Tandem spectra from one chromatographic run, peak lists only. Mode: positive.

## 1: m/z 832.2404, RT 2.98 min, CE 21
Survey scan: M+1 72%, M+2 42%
Big peaks [above 33% of base peak]: 832.241, 355.070
Mid-size peaks [8-33%]: 415.037, 299.061, 281.051, 239.095, 221.085
Small peaks [below 8%]: 451.169, 326.933, 108.078

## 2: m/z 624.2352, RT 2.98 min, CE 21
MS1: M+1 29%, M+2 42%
Big peaks [above 33% of base peak]: 624.233, 369.123, 295.104, 239.095
Mid-size peaks [8-33%]: 574.193, 556.242, 415.893, 197.064, 194.954, 185.795

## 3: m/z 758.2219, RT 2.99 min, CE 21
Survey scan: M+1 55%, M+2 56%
Big peaks [above 33% of base peak]: 758.222
Mid-size peaks [8-33%]: 503.105, 429.090, 415.035, 359.028, 355.069, 341.018, 299.061, 281.051, 203.085

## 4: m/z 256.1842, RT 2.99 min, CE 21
Big peaks [above 33% of base peak]: 256.184
Mid-size peaks [8-33%]: 194.009
Small peaks [below 8%]: 88.076

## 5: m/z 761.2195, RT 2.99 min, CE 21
Big peaks [above 33% of base peak]: 761.221, 203.085
Mid-size peaks [8-33%]: 614.983, 356.074, 299.061, 180.200
Small peaks [below 8%]: 323.721, 140.147

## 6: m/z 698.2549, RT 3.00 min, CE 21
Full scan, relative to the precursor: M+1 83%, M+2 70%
Big peaks [above 33% of base peak]: 698.257, 369.123, 295.103, 239.095, 221.084
Mid-size peaks [8-33%]: 544.387, 355.073, 314.785, 225.043, 110.939

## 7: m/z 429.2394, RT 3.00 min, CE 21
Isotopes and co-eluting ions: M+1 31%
Big peaks [above 33% of base peak]: 429.240, 369.108, 359.028, 341.018, 192.198, 160.980, 119.068, 80.948, 56.930

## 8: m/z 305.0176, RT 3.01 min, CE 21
Big peaks [above 33% of base peak]: 305.018, 291.001
Mid-size peaks [8-33%]: 276.033, 263.820, 260.991, 218.976, 202.066

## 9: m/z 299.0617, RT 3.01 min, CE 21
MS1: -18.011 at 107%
Big peaks [above 33% of base peak]: 299.062, 281.051, 167.854, 83.073, 54.049

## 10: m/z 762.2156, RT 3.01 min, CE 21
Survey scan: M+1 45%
Big peaks [above 33% of base peak]: 762.219, 203.086
Mid-size peaks [8-33%]: 645.898, 591.465, 507.109, 397.868, 360.906, 299.062, 202.884, 88.895

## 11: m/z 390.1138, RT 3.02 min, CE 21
Big peaks [above 33% of base peak]: 390.113, 306.018, 305.017, 292.003, 268.096
Mid-size peaks [8-33%]: 146.087, 75.990, 68.979, 50.047

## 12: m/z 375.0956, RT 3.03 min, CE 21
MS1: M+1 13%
Big peaks [above 33% of base peak]: 375.096, 291.002
Mid-size peaks [8-33%]: 309.012, 276.986, 272.991
Small peaks [below 8%]: 138.035, 80.934

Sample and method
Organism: Homo sapiens; human cytomegalovirus
Instrument: Thermo Orbitrap Exploris 240
Study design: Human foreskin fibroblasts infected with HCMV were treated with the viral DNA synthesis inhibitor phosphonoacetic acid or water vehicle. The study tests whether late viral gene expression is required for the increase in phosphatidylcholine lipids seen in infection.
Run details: time: 72 hours post infection; strain: primary human foreskin fibroblasts (HFF); material: cultured primary fibroblast cells; treatment: HCMV infection with vehicle (water); method: positive mode, reversed phase C18
Data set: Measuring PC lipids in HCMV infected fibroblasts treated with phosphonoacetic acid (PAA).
